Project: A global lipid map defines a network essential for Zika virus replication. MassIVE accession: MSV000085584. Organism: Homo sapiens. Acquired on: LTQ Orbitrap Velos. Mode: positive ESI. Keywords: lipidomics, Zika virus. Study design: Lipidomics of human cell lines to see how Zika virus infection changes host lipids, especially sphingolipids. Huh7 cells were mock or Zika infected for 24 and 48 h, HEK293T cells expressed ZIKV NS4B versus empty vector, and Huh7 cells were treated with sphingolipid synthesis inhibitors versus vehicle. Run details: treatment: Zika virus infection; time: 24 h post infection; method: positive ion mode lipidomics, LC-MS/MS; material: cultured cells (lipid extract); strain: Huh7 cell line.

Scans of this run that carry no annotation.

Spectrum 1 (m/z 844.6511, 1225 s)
strong (>30%): 703.5477 786.6238
medium (5-30%): 659.6568 784.6495 785.5808
weak (<5%): 478.3709 504.4055 658.8561 798.5693

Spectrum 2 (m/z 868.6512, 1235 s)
strong (>30%): 810.6241
medium (5-30%): 504.3408 683.5918 808.6959
weak (<5%): 586.4792 809.6745

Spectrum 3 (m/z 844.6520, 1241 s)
strong (>30%): 703.4751 786.5742
medium (5-30%): 659.5621 762.5955 785.3614
weak (<5%): 478.3503 504.3430 506.2809 652.0097 657.6506 704.1206 784.6277 801.2189

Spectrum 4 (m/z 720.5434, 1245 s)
strong (>30%): 579.5257
medium (5-30%): 184.0732 577.5169 578.5222
weak (<5%): 95.0852 97.1009 109.1011 239.2378 265.2534 266.2564

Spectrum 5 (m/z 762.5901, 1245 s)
strong (>30%): 184.0734
medium (5-30%): 185.0771 186.0778
weak (<5%): 124.9998

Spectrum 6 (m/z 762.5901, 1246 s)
strong (>30%): 184.0523
medium (5-30%): 185.0472 186.0399
weak (<5%): 506.3023 719.5117

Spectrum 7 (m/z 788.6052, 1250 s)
strong (>30%): 184.0698
medium (5-30%): 185.0578 186.1565
weak (<5%): 506.2972

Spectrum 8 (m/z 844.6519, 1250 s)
strong (>30%): 703.5574 786.5958
medium (5-30%): 659.6821 762.4441 785.9243

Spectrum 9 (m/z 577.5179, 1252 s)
strong (>30%): 237.2057 239.1451 265.1963
medium (5-30%): 121.0887 135.0770 137.1470 149.0924 177.2175 219.1802 221.2729 247.3103 249.1521 266.2879 267.2250 293.1299 321.2854 503.4174
weak (<5%): 125.1210 139.1638 238.2779 504.5142 560.0347

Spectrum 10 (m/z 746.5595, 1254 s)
strong (>30%): 184.0733 605.5417
medium (5-30%): 185.0772 603.5310 604.5386
weak (<5%): 265.2524 266.2571

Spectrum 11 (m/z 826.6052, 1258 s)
strong (>30%): 184.0733 341.3051 627.5349
medium (5-30%): 133.1013 185.0767 203.1797
weak (<5%): 95.0848 126.9871 186.0784 187.0037 224.2810 233.1553 248.8105 267.2701 289.2285 290.2778 330.2765 356.1650 395.3168 636.6185 691.5638 793.7665

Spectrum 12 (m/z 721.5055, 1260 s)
strong (>30%): 580.5402
medium (5-30%): 184.1277 270.2445 578.5386 579.5933 597.4263
weak (<5%): 592.3215 594.3075 596.5777 606.6545

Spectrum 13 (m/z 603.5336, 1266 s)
strong (>30%): 265.1871 603.5262
medium (5-30%): 247.2150 263.2208 319.3120 321.2680 339.3216 367.3087 529.4451
weak (<5%): 135.0348 137.0885 149.1754 151.1798 163.1107 165.2015 189.2126 245.2566 267.2838 293.1594 347.3321 547.4615 585.5269

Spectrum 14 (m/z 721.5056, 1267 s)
strong (>30%): 184.0734
medium (5-30%): 185.0770 186.0782 343.8906 376.9016 427.3659 470.4005 580.5306 637.3805
weak (<5%): 92.1137 104.0177 114.8419 270.3232 491.2820

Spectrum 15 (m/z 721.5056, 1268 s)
strong (>30%): 184.0523 579.5358 580.5340
medium (5-30%): 185.0583 578.4332 705.5911
weak (<5%): 479.8062 565.6172 582.2309 596.6845 597.6649 606.6977

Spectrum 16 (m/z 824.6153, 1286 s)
strong (>30%): 183.9877 765.5219
medium (5-30%): 641.5332 764.5336
weak (<5%): 538.4392 640.5211 644.6590 781.4740

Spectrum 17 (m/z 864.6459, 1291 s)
strong (>30%): 183.9754
medium (5-30%): 782.6003
weak (<5%): 580.2255 600.3749 679.5296 779.5859 796.5735 804.5038 805.5944

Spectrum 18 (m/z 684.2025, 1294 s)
strong (>30%): 149.0451 221.0847 225.0432 341.0183 355.0705 359.0287 429.0891
medium (5-30%): 147.0658 207.0326 223.0637 239.0952 266.9994 281.0514 285.0099 299.0621 400.9851 418.9959 475.0041
weak (<5%): 167.0556 295.1033 324.9867 415.0372

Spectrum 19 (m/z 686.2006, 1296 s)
strong (>30%): 149.0450 221.0845 225.0433 341.0179 342.0185 343.0159 355.0703 356.0707 357.0681 359.0284 360.0288 361.0264 431.0872
medium (5-30%): 222.0850 223.0799 239.0951 281.0512 285.0096 299.0621 402.9825 429.0885 430.0896

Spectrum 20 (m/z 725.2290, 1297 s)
strong (>30%): 681.5432 682.5592
medium (5-30%): 164.0486 386.2700 412.3029 601.6566 627.6204 666.6134 707.7072
weak (<5%): 387.2386 441.3934 459.2620 561.5475 562.6700 579.6464 583.6464 600.4844 602.5864 605.5640 626.6237

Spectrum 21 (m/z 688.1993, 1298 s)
strong (>30%): 149.0449 221.0847 223.0809 341.0183 342.0179 343.0157 344.0168 345.0135 357.0680 358.0675 359.0603 360.0296 361.0262 362.0269 363.0239 431.0871 433.0850
medium (5-30%): 151.0422 225.0431 227.0391 355.0695 356.0714

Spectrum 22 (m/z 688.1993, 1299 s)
strong (>30%): 431.0474 432.0598 433.0379
medium (5-30%): 340.9743 342.9753 343.9660 344.9987 355.0806 356.0305 357.0249 358.0519 359.0169 429.0342 430.0960
weak (<5%): 221.1535 223.1543 283.0730 341.9671 447.2002 671.1094

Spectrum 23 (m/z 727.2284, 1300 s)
strong (>30%): 459.1852 668.5995 683.5396 684.5494 710.5667
medium (5-30%): 184.0573 363.2580 364.3167 443.3340 445.2919 457.3083 475.2711 603.0803 629.4614 667.5836 682.7847 708.8988 709.7780
weak (<5%): 342.3199 393.3937 603.7319 687.2709

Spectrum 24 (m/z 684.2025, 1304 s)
strong (>30%): 221.0844 341.0179 355.0700 359.0285 429.0885
medium (5-30%): 147.0657 149.0448 207.0326 223.0634 225.0429 239.0950 266.9995 281.0510 285.0095 295.1025 299.0619 400.9849 475.0037 489.0539
weak (<5%): 167.0555 415.0370 418.9947

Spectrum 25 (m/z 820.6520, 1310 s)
strong (>30%): 184.0733 637.5731 679.5609
medium (5-30%): 120.9654 146.9824 164.0079 343.1934 478.3293 506.3561 636.5634 657.5704 761.5616
weak (<5%): 363.8095 374.3581 465.7305 539.9321 594.4512 645.9036 661.6102 731.7810 765.3365 772.5029

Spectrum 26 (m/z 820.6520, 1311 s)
strong (>30%): 679.5078 761.5923 762.5701
medium (5-30%): 478.3419 635.5875 777.5555
weak (<5%): 184.0784 506.4387 637.5620 677.8541 760.5196 776.6201 802.7850

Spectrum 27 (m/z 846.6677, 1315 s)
strong (>30%): 705.6315 788.5698
medium (5-30%): 506.3269 661.6097 786.5209 787.5533
weak (<5%): 184.0423 479.3033 504.3831 562.1447 785.7481 800.8215 803.3047 810.5370 811.7269 816.0719 817.1179

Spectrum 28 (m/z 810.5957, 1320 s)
strong (>30%): 146.9818 605.5502 627.5316
medium (5-30%): 467.2533 751.5241 810.5992
weak (<5%): 184.0733 265.2525 469.2691

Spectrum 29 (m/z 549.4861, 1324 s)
strong (>30%): 549.4943
medium (5-30%): 123.1003 211.2298 219.2070 237.2001 239.1889 265.2639 293.2878 313.2406
weak (<5%): 121.0568 125.1333 135.0690 137.1350 149.0719 151.1369 177.1441 221.2510 247.2600 285.1909 321.3394 475.4320 531.5573

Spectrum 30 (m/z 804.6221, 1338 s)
strong (>30%): 184.0733 605.5499
medium (5-30%): 185.0770 804.6321
weak (<5%): 186.0778

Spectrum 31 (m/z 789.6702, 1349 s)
strong (>30%): 184.0186
medium (5-30%): 185.0121 185.9753 506.2257 746.5865 771.7000
weak (<5%): 604.6107 664.6329 665.5775 745.5375

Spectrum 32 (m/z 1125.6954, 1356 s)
strong (>30%): 787.3312 843.3919 899.4561 955.5181
medium (5-30%): 731.2522 1011.5784 1125.6965
weak (<5%): 107.0473 108.8865 157.8813 351.8066 357.2041 465.4875 813.9174 868.0886 904.0391 981.1126

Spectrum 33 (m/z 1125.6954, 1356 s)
strong (>30%): 955.5341 1011.5205 1067.5664
medium (5-30%): 821.7480 843.3386 899.5209 1107.8331
weak (<5%): 343.1970 638.9503 773.7158 790.4557 835.7563 889.5264 1012.3784 1040.8414 1043.6406 1064.6572 1065.9557 1068.6163

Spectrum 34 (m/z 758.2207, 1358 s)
strong (>30%): 149.0450 221.0846 281.0511 299.0619 341.0182 355.0703 359.0287 415.0369
medium (5-30%): 147.0658 167.0555 184.0735 207.0325 225.0432 239.0950 266.9991 285.0096 326.9660 344.9766 400.9850 429.0889 475.0037 503.1082

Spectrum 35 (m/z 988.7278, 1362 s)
strong (>30%): 735.5790 988.7245
medium (5-30%): 374.2045 646.6219 707.5127 821.6893 824.7639 844.6110 848.5939 903.6176 906.6203 928.6737 930.1995 970.6942 971.8220
weak (<5%): 388.2640 686.5314 721.5117 826.7516 835.7025 920.6653 952.7776

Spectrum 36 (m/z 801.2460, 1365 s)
strong (>30%): 184.0315
medium (5-30%): 185.1098 659.5787 782.6489 783.7525

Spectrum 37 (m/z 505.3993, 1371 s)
strong (>30%): 487.4578
medium (5-30%): 151.1877 329.3764 337.2603 420.7619 445.4302 446.4333 447.2415 461.3048 469.5299 488.3793 495.8210 496.9460
weak (<5%): 263.3154 279.2880 330.3385 349.3600 353.2880 370.7580 407.3468 459.4000 491.7989

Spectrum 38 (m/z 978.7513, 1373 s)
strong (>30%): 254.2064 374.1755 375.2568 724.5152 725.5137
medium (5-30%): 282.2611 376.2363 403.1839 626.6162 627.5831 696.4999 723.6975 835.7891
weak (<5%): 255.0547 512.4258 695.6544 697.6316 796.6060 811.5416 842.6064 919.6603 944.0912

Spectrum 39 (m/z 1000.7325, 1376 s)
strong (>30%): 120.9661 374.2068 649.5167
medium (5-30%): 254.2480 341.3054 621.4860 627.5350 747.4934 1000.7225
weak (<5%): 276.2298 402.2385 443.2530 461.2640 463.2227

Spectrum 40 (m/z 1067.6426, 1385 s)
strong (>30%): 843.3933 899.4559 955.5183
medium (5-30%): 787.3312 1011.5809

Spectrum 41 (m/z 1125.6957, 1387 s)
strong (>30%): 1067.6833
medium (5-30%): 591.8802 835.7750 1065.6115 1092.4146
weak (<5%): 443.3569 774.6371 777.8568 809.8058 833.7940 836.5743 837.8443 869.7266 938.8168 995.1443 1011.7244 1014.4963 1031.8176 1043.8175 1077.2717 1108.0292 1116.8724

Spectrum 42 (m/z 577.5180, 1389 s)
strong (>30%): 239.1882 265.2449
medium (5-30%): 123.0948 135.0955 137.0984 151.1097 165.1440 221.2089 247.2368 313.2779 321.2585 503.4728
weak (<5%): 121.0672 125.1239 163.1206 191.1035 237.2598 266.2542 297.3493 303.2542 521.5723

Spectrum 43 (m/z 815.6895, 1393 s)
strong (>30%): 184.0002
medium (5-30%): 184.9872 186.0011 797.6188

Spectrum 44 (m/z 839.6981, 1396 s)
strong (>30%): 184.0770 780.6492
medium (5-30%): 656.6345 779.6805 821.7352

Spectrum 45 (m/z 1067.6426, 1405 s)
strong (>30%): 955.5182
medium (5-30%): 899.4562 1011.5807
weak (<5%): 843.3935

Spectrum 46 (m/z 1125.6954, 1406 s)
strong (>30%): 771.6169 772.4938 1040.8137 1067.7080 1108.2059
medium (5-30%): 474.4534 504.3654 621.6819 638.8038 639.7710 673.5886 747.6730 796.6201 809.8726 835.7565 844.8450 873.3500 963.9046 1057.7274 1065.9427 1066.8706 1095.7086

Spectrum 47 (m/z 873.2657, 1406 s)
strong (>30%): 120.9660 164.0085 731.5945 732.5986
medium (5-30%): 146.9819 423.3829 463.2219 709.6128 710.6182 813.5794 829.5760 830.5771
weak (<5%): 145.9975 184.0729 203.1798 309.2774 335.3324 349.3484 689.5854 749.5873 750.5849 814.5741

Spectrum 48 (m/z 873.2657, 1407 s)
strong (>30%): 731.6639 732.6444 813.6166 829.6642 830.6229
medium (5-30%): 689.7064 749.7162 814.6346
weak (<5%): 687.6583 690.5835 750.6769

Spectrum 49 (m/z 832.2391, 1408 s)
strong (>30%): 221.0846 281.0512 299.0620 355.0703
medium (5-30%): 147.0658 149.0450 184.0735 225.0431 239.0950 266.9993 285.0096 341.0182 344.9764 359.0287 400.9853 415.0370 429.0890
weak (<5%): 167.0556 207.0326 326.9657 418.9963 489.0567

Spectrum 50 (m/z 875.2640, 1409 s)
strong (>30%): 184.1498 691.6373 733.6992 815.6368 816.6677 831.6577 845.7557
medium (5-30%): 310.3567 387.2510 550.5070 686.5460 689.6118 690.6566 692.5527 712.0153 748.6844 794.1284 830.7172 837.7400 838.9293 840.3488 852.7708

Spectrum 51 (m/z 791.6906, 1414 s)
strong (>30%): 184.0475
medium (5-30%): 185.0575 186.0710 666.6670 667.6787 773.7028 791.6844
weak (<5%): 772.7244

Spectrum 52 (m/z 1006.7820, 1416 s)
strong (>30%): 282.2205 310.3498 402.3450 403.3357 696.6273 697.5986 724.5411 725.5887
medium (5-30%): 430.3393 431.2603 432.4186 627.6559 695.5486 723.5551 753.6091 788.6691 921.5811 924.6439 946.6251 948.6190 988.7230 989.7574

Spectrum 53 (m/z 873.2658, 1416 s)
strong (>30%): 731.6461 812.8224 813.7194 814.6570 829.7220
medium (5-30%): 268.1791 309.3170 688.7280 689.6848 690.6810 732.7397 749.6082 788.7422 789.6036 791.8091 796.6387 815.6601 830.7028 843.1000 854.4750 855.8010
weak (<5%): 632.4536

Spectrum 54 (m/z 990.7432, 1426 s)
strong (>30%): 823.6509 908.6005
medium (5-30%): 648.6400 850.6623 851.7915 887.4141 905.7406 972.7510 973.8915
weak (<5%): 666.6334 826.6672 837.6606 878.5745 879.7123 906.7925 909.3279 920.4390 921.6732 930.6352 931.6395 932.6967 955.2853

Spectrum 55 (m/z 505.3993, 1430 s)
strong (>30%): 487.5081
medium (5-30%): 365.3292 431.4405 437.2523 445.2861 447.2421 469.5246 486.8226 488.4684 497.0571
weak (<5%): 165.1756 253.1266 281.3171 329.2038 407.3578 421.2087 423.7816 427.2045 446.2787 449.1562 455.4807 459.5095

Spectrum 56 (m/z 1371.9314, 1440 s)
strong (>30%): 547.4534 548.5622 573.4671 822.2996 823.4736 824.4728 825.4841 1286.7317 1290.5239
medium (5-30%): 549.2952 805.6759 849.7268 896.0087 1037.7141 1117.6062 1207.9761 1210.3927 1303.9048 1308.9758 1311.8798 1329.3177 1333.8153

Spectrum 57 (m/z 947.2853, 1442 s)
strong (>30%): 184.0734
weak (<5%): 100.8636 124.0361 126.9293 132.1633 185.0776 248.9488 314.2760 422.7624 506.7759 671.4254 675.1656 679.0852 806.6335 857.9022

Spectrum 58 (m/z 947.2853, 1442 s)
strong (>30%): 864.6555
medium (5-30%): 865.8170 878.9523 886.7040 887.6862 928.7533
weak (<5%): 588.5558 597.7829 662.7170 690.3433 761.6311 764.5828 835.5893 841.7203 850.9207 862.0128 867.1119 879.8709 884.6007 888.8259 929.6601 930.5720

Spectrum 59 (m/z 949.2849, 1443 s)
strong (>30%): 863.8034 864.7426 866.7343 867.7171
medium (5-30%): 837.7181 888.6791
weak (<5%): 575.6227 809.6959 838.6877 852.6650 889.6307 890.8524 902.9698 903.7055 919.7675 931.5920

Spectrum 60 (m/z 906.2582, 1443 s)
strong (>30%): 149.0450 221.0845 225.0430 281.0511 299.0618 341.0181 355.0702 359.0286 429.0887
medium (5-30%): 147.0657 167.0552 207.0325 239.0950 266.9992 285.0096 295.1028 344.9769 400.9847 415.0369 475.0035
weak (<5%): 326.9659 418.9951

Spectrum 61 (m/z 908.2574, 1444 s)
strong (>30%): 149.0450 221.0845 225.0430 239.0952 281.0511 299.0620 341.0178 342.0183 343.0154 355.0703 356.0708 357.0678 359.0287
medium (5-30%): 147.0656 222.0853 223.0805 282.0515 285.0094 360.0287 361.0262 429.0891 431.0862

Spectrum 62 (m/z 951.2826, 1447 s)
strong (>30%): 866.7770 892.6959 893.6781
medium (5-30%): 756.7360 826.0237 833.7132 837.7210 838.8490 839.8117 840.6880 854.0109 865.9230 867.7155 868.8154 869.7822 883.5690 890.7155 891.7239 915.5642 932.9824
weak (<5%): 577.4911 628.8170

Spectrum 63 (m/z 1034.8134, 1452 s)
strong (>30%): 310.2201 652.6318
medium (5-30%): 430.3049 431.3051 626.5781 723.4398 724.4972 725.4771 814.7109 838.6835 976.1185 976.7299
weak (<5%): 432.2517 627.6479 634.6251 813.9895 837.7310 958.7471 1001.7444
